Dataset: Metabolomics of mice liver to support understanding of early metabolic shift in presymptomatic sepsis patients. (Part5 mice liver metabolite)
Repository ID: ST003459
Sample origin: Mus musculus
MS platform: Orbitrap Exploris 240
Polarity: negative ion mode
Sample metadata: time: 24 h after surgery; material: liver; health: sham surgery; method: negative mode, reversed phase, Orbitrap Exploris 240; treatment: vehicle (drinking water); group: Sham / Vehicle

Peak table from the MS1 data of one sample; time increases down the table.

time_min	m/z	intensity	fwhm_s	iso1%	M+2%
5.30	155.119	5.4e4	3	-	-
5.30	387.994	5.4e4	3	-	-
5.30	353.029	4.5e4	3	-	-
5.31	340.005	2.6e5	3	-	-
5.31	342.002	1.7e5	3	-	-
5.31	352.031	1.3e5	3	-	-
5.31	341.012	1.2e5	3	-	-
5.31	531.222	1.1e5	3	-	-
5.31	315.065	1.0e5	3	-	-
5.31	305.036	1.0e5	2	-	-
5.31	343.010	9.3e4	2	-	-
5.31	487.279	6.4e4	3	-	-
5.31	486.268	5.4e4	3	-	-
5.32	400.232	7.2e4	3	-	-
5.32	770.404	4.4e4	3	-	-
5.33	427.991	3.3e5	3	16	-
5.33	417.962	2.3e5	3	-	-
5.33	372.964	2.3e5	3	14	32
5.33	351.056	2.0e5	3	-	-
5.33	151.027	1.7e5	3	-	-
5.33	482.918	1.7e5	3	-	-
5.33	346.064	1.3e5	2	-	-
5.33	447.059	8.4e4	3	-	-
5.33	346.162	7.9e4	3	-	-
5.33	527.916	7.4e4	3	33	-
5.33	423.997	7.4e4	2	-	-
5.33	419.959	6.6e4	3	-	-
5.33	443.910	5.5e4	3	-	-
5.33	342.051	5.2e4	2	-	-
5.33	430.940	4.7e4	3	-	-
5.33	380.967	4.6e4	5	-	-
5.33	445.907	4.3e4	3	-	-
5.34	295.094	2.8e5	3	15	-
5.34	309.109	2.4e5	3	22	-
5.34	277.083	1.3e5	3	-	-
5.34	290.118	7.6e4	3	-	-
5.35	131.035	4.9e4	3	-	-
5.37	721.401	2.6e5	3	39	-
5.38	312.095	1.0e5	3	-	-
5.38	380.082	5.8e4	3	-	-
